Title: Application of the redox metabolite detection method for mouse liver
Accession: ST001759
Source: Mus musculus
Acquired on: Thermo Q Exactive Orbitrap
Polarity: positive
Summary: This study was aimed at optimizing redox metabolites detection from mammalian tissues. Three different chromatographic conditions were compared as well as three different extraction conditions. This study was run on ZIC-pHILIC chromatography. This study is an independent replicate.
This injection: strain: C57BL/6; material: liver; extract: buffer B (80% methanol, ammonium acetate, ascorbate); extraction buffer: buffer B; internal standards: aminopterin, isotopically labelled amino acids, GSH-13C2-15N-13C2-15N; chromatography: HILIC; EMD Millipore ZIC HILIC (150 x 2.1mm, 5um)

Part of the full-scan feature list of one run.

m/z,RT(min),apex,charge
189.087,6.14,1.9e6,1
150.058,6.14,1.6e6,1
130.050,6.14,8.5e5,-
156.072,6.16,6.0e5,-
133.032,6.16,3.4e5,-
211.069,6.16,3.1e5,-
205.097,6.19,1.2e6,1
188.071,6.21,1.4e6,1
130.159,6.21,1.2e6,-
233.003,6.21,5.0e5,1
172.060,6.21,3.1e5,-
248.149,6.24,5.0e6,1
74.097,6.34,6.0e6,-
114.091,6.34,6.0e5,-
139.050,6.34,1.9e5,-
157.061,6.44,1.3e6,-
114.091,6.49,5.9e5,-
74.096,6.54,5.1e6,-
138.055,6.54,3.9e6,1
157.061,6.54,1.6e6,1
114.091,6.56,6.3e5,-
128.953,6.56,6.0e5,-
74.096,6.59,5.6e6,-
144.927,6.64,2.1e5,-
128.954,6.76,6.3e5,-
130.159,6.81,1.2e6,-
204.134,6.81,4.3e5,-
104.071,6.96,1.1e6,1
302.159,6.96,1.7e5,1
118.086,7.07,4.5e6,1
304.175,7.07,1.5e6,1
170.092,7.07,9.9e5,1
166.072,7.07,9.5e5,1
72.081,7.07,5.3e5,-
130.086,7.07,4.3e5,1
238.099,7.07,3.2e5,-
188.054,7.07,2.7e5,-
124.100,7.07,2.1e5,-
74.097,7.12,5.1e6,-
786.164,7.22,3.7e5,1
150.998,7.27,2.1e5,-
116.071,7.39,9.3e6,1
74.096,7.39,7.1e6,1
122.084,7.39,1.8e6,-
285.083,7.42,3.0e5,1
588.110,7.42,2.4e5,1
70.065,7.42,1.9e5,-
165.055,7.47,4.8e5,1
192.108,7.49,5.2e5,-
136.076,7.49,4.0e5,1
307.065,7.49,2.9e5,1
123.044,7.49,1.8e5,-
182.081,7.52,2.1e6,1
160.097,7.52,4.5e5,1
153.041,7.52,3.0e5,-
334.186,7.54,3.3e5,1
143.082,7.59,3.2e5,-
128.954,7.64,6.0e5,-
146.081,7.74,5.7e5,1
143.082,7.74,4.8e5,1
74.096,7.77,7.1e6,-
118.086,7.77,1.3e6,-
204.123,7.77,3.4e5,-
161.092,7.77,2.4e5,-
162.112,7.79,2.0e7,1
74.096,7.87,8.9e6,-
290.159,7.87,2.1e6,1
130.159,7.87,1.2e6,-
114.091,7.87,7.4e5,-
418.156,7.87,5.6e5,1
371.113,7.87,2.1e5,-
162.119,7.87,2.1e5,-
190.107,7.90,2.7e5,-
162.112,7.95,4.5e7,1
160.133,7.95,5.1e6,-
810.132,7.95,4.0e5,1
89.035,7.95,3.3e5,-
74.096,7.97,8.0e6,-
162.108,7.97,6.4e5,-
160.133,8.02,5.5e6,1
385.128,8.02,2.8e6,1
407.110,8.02,2.8e5,1
198.089,8.02,1.8e5,-
181.008,8.05,1.5e6,1
146.118,8.05,1.0e6,1
175.108,8.05,5.4e5,1
333.010,8.05,2.3e5,-
129.066,8.07,5.4e5,-
247.128,8.07,2.5e5,1
196.982,8.07,1.9e5,-
197.089,8.07,1.7e5,-
339.027,8.10,5.2e5,1
247.057,8.10,4.2e5,1
130.159,8.15,1.1e6,-
259.092,8.15,3.9e5,1
250.051,8.15,2.4e5,-
596.076,8.22,2.4e5,1
574.094,8.25,8.0e5,1
276.144,8.27,1.4e6,1
128.953,8.27,4.0e5,-
372.083,8.30,2.8e5,1
118.086,8.35,5.3e6,1
350.101,8.35,9.8e5,1
395.159,8.35,2.8e5,-
74.096,8.37,1.0e7,-
128.953,8.37,5.8e5,-
205.068,8.37,4.3e5,1
100.076,8.37,4.1e5,-
322.106,8.37,2.6e5,1
262.128,8.37,2.2e5,1
233.063,8.45,3.0e5,1
248.113,8.47,4.9e5,1
234.077,8.60,1.5e6,-
241.029,8.60,7.2e5,1
250.051,8.62,3.3e5,-
415.075,8.65,1.8e5,1
441.163,8.67,2.8e5,1
219.047,8.67,2.6e5,-
213.098,8.67,2.0e5,-
102.055,8.67,1.9e5,-
120.066,8.70,1.4e6,1
156.083,8.72,1.7e5,-
74.096,8.75,1.0e7,-
290.134,8.75,1.3e6,1
157.074,8.75,3.2e5,-
312.116,8.75,2.8e5,1
219.026,8.75,2.3e5,-
203.053,8.77,8.8e6,1
178.059,8.77,6.6e6,1
110.071,8.77,1.3e6,-
244.079,8.77,8.7e5,1
666.132,8.77,6.6e5,1
187.070,8.77,3.3e5,-
194.033,8.77,3.0e5,-
383.115,8.77,2.6e5,1
688.113,8.77,1.8e5,-
157.080,8.80,2.0e6,1
126.022,8.80,5.9e5,-
306.154,8.80,5.6e5,1
156.070,8.80,2.2e5,-
307.026,8.82,4.6e5,-
154.059,8.85,2.2e5,-
156.077,8.87,3.0e7,-
165.088,8.87,1.8e6,-
252.077,8.87,1.7e6,1
391.101,8.87,9.1e5,1
268.051,8.87,3.3e5,-
344.146,8.87,1.9e5,-
280.092,8.90,4.1e6,1
768.121,8.90,4.9e5,1
296.065,8.90,3.0e5,-
118.079,8.90,2.8e5,-
390.105,8.90,2.3e5,-
350.181,8.90,1.9e5,1
344.032,8.90,1.8e5,-
136.061,8.92,7.1e5,-
248.095,8.92,2.3e5,-
90.055,8.95,3.1e6,1
132.066,8.95,8.2e5,-
148.004,8.95,6.7e5,-
133.074,8.95,2.3e5,-
413.997,8.95,1.9e5,-
620.081,8.95,1.7e5,-
370.052,8.97,5.4e5,1
258.095,8.97,3.4e5,-
132.077,9.00,2.7e7,1
114.091,9.00,7.7e5,-
536.120,9.00,1.8e5,-
258.110,9.02,7.2e7,1
230.095,9.02,1.3e7,1
186.106,9.02,9.2e5,-
426.047,9.02,6.8e5,1
446.159,9.02,4.5e5,1
723.113,9.02,4.0e5,1
695.132,9.02,3.7e5,1
184.073,9.02,3.6e5,-
233.113,9.02,3.4e5,-
104.107,9.02,3.3e5,-
559.158,9.02,2.4e5,1
259.107,9.02,2.4e5,-
114.066,9.02,2.0e5,-
362.083,9.02,1.9e5,-
336.087,9.02,1.8e5,-
348.070,9.05,4.9e7,1
74.096,9.05,1.1e7,-
136.062,9.05,1.3e6,1
598.099,9.05,3.4e5,1
108.011,9.05,2.6e5,-
848.127,9.05,2.1e5,1
97.029,9.05,1.8e5,-
147.069,9.07,1.8e5,-
129.066,9.10,7.8e5,1
170.058,9.10,4.6e5,-
127.021,9.10,3.4e5,-
751.093,9.10,2.3e5,-
130.044,9.10,2.3e5,-
126.022,9.12,4.0e7,1
251.036,9.12,1.8e6,1
75.100,9.12,5.3e5,-
102.128,9.12,3.4e5,-
167.048,9.12,2.6e5,-
143.048,9.12,2.6e5,-
146.092,9.15,1.8e6,-
84.044,9.15,1.4e6,-
773.076,9.15,9.5e5,1
626.080,9.15,5.5e5,1
376.050,9.15,3.6e5,-
648.062,9.15,2.2e5,1
523.048,9.17,7.9e5,1
501.066,9.17,7.1e5,1
398.033,9.17,5.7e5,1
171.076,9.17,4.1e5,-
126.018,9.17,2.5e5,-
147.076,9.20,5.3e7,1
130.050,9.20,4.4e7,1
131.053,9.20,2.3e6,1
148.073,9.20,5.0e5,-
101.071,9.20,4.8e5,-
118.086,9.20,3.5e5,-
345.077,9.20,2.5e5,-
542.068,9.20,2.3e5,-
795.058,9.20,1.8e5,-
188.176,9.20,1.8e5,-
664.116,9.27,4.7e6,1
251.069,9.30,6.5e5,1
147.084,9.30,1.9e5,-
146.092,9.32,4.0e6,1
169.058,9.32,2.8e6,1
123.055,9.32,1.1e6,1
190.071,9.32,1.0e6,1
332.561,9.32,7.8e5,2
189.123,9.32,6.5e5,1
169.986,9.32,4.8e5,-
151.048,9.32,4.2e5,-
185.032,9.32,2.8e5,-
172.060,9.32,2.4e5,-
686.097,9.32,2.3e5,1
152.032,9.32,2.2e5,-
261.144,9.35,3.1e6,1
212.053,9.35,3.0e5,-
133.061,9.35,2.6e5,-
234.077,9.35,2.3e5,-
155.043,9.35,1.7e5,-
477.070,9.37,2.0e5,-
84.044,9.45,4.1e5,-
348.043,9.47,2.1e5,-
330.072,9.50,1.3e7,1
637.156,9.50,1.2e6,1
308.109,9.50,4.2e5,-
233.059,9.50,4.1e5,1
308.076,9.50,2.9e5,-
347.050,9.50,2.3e5,-
308.067,9.50,2.2e5,-
346.037,9.50,1.9e5,-
681.120,9.50,1.8e5,-
308.090,9.52,7.4e7,1
615.174,9.52,1.4e6,1
179.048,9.52,9.5e5,1
659.139,9.52,4.9e5,1
90.055,9.52,3.6e5,-
653.121,9.52,2.8e5,1
76.022,9.52,2.2e5,-
346.046,9.57,2.2e6,-
194.058,9.57,4.2e5,-
114.091,9.60,7.5e5,-
352.054,9.60,7.0e5,1
374.036,9.65,2.2e5,1
148.060,9.67,7.0e6,1
130.159,9.67,7.3e5,-
152.049,9.67,3.5e5,-
106.050,9.67,3.0e5,-
154.074,9.67,2.1e5,-
102.055,9.67,2.0e5,-
250.051,9.67,1.7e5,-
192.024,9.70,3.0e5,-
234.077,9.70,2.9e5,-
222.079,9.72,4.2e5,1
76.039,9.72,2.2e5,-
74.096,9.75,9.5e6,1
238.045,9.75,2.5e5,-
198.085,9.75,1.8e5,-
118.061,9.75,1.8e5,-
216.063,9.77,5.5e5,1
222.029,9.77,2.4e5,-
399.144,9.80,6.5e6,1
206.055,9.80,1.5e6,1
582.061,9.80,3.2e5,1
560.078,9.82,1.7e6,1
250.093,9.82,1.8e5,-
367.139,9.85,1.1e6,1
162.076,9.85,5.3e5,1
216.985,9.85,4.4e5,-
400.050,9.85,2.5e5,-
184.081,9.85,2.4e5,-
184.073,9.87,6.1e7,1
262.050,9.87,2.3e6,1
378.068,9.87,8.0e5,1
114.091,9.87,7.1e5,-
125.000,9.87,2.2e5,-
185.071,9.87,2.2e5,-
298.096,9.87,2.1e5,-
144.065,9.87,1.9e5,-
176.103,9.90,9.5e5,1
184.082,9.90,3.5e5,-
134.045,9.90,3.0e5,-
184.062,9.90,1.9e5,-
173.021,9.92,5.6e6,1
98.984,9.92,1.2e6,-
159.076,9.92,7.5e5,1
345.034,9.92,6.1e5,-
388.998,9.92,4.4e5,-
367.016,9.92,3.6e5,-
250.998,9.92,2.8e5,-
306.129,9.92,2.4e5,-
140.011,9.92,2.2e5,-
561.013,9.92,1.9e5,-
195.003,9.95,2.5e6,1
333.140,9.95,1.1e6,1
218.079,9.95,2.3e5,-
212.095,9.97,2.0e6,-
164.074,9.97,3.5e5,-
74.096,10.00,7.4e6,-
428.036,10.00,3.0e6,1
139.123,10.00,2.0e5,-
450.018,10.04,3.7e5,1
497.057,10.04,2.1e5,-
166.071,10.07,7.9e5,1
325.043,10.11,1.9e6,1
608.089,10.11,1.0e6,1
205.082,10.11,7.2e5,1
138.055,10.11,1.9e5,-
74.096,10.15,8.0e6,-
347.025,10.15,5.1e5,1
204.087,10.15,4.6e5,1
630.070,10.15,4.0e5,1
176.067,10.15,3.6e5,-
369.007,10.15,2.2e5,-
489.114,10.18,1.1e6,1
652.053,10.18,1.9e5,1
74.097,10.22,6.1e6,-
130.159,10.22,5.4e5,-
128.953,10.22,4.1e5,-
146.165,10.22,3.5e5,-
357.122,10.22,3.3e5,1
365.105,10.22,1.7e5,-
139.018,10.29,1.8e5,-
74.097,10.33,4.8e6,-
175.083,10.33,3.7e5,-
74.096,10.40,4.8e6,-
349.054,10.40,8.8e5,1
371.036,10.40,3.7e5,1
137.046,10.40,3.5e5,-
123.040,10.40,1.8e5,-
393.018,10.40,1.7e5,-
277.139,10.44,1.8e5,-
142.026,10.55,3.0e5,-
164.008,10.55,2.0e5,-
324.059,10.58,2.7e5,1
232.140,10.58,2.3e5,-
74.096,10.62,5.5e6,-
379.084,10.62,3.0e5,1
283.019,10.66,3.5e5,1
374.129,10.66,1.9e5,-
142.948,10.69,4.7e5,-
74.097,10.84,5.2e6,-
219.005,10.84,4.7e5,-
313.029,10.84,4.5e5,1
237.016,10.84,2.6e5,-
233.149,10.84,2.4e5,-
273.037,10.88,2.5e5,-
252.992,10.88,2.4e5,1
447.067,10.88,2.2e5,-
74.096,10.91,5.3e6,-
405.009,10.99,9.0e5,1
422.036,10.99,4.5e5,1
584.089,10.99,4.1e5,1
589.044,10.99,4.0e5,1
508.003,10.99,2.4e5,-
611.026,10.99,2.1e5,1
104.107,11.09,3.8e6,-
152.057,11.13,2.7e5,-
364.065,11.17,2.4e6,1
386.047,11.17,7.4e5,1
560.079,11.17,2.7e5,1
104.107,11.20,6.1e6,-
744.082,11.20,5.2e5,1
283.019,11.28,6.1e5,1
225.016,11.28,2.4e5,-
127.039,11.28,2.3e5,-
305.000,11.28,1.9e5,1
261.037,11.28,1.7e5,-
427.095,11.31,2.6e5,1
139.018,11.31,1.8e5,-
105.110,11.39,5.1e5,-
74.096,11.46,5.0e6,-
164.930,11.50,1.9e5,-
97.991,11.50,1.7e5,-
128.954,11.61,6.1e5,-
74.096,11.64,4.7e6,-
135.102,11.79,5.6e5,-
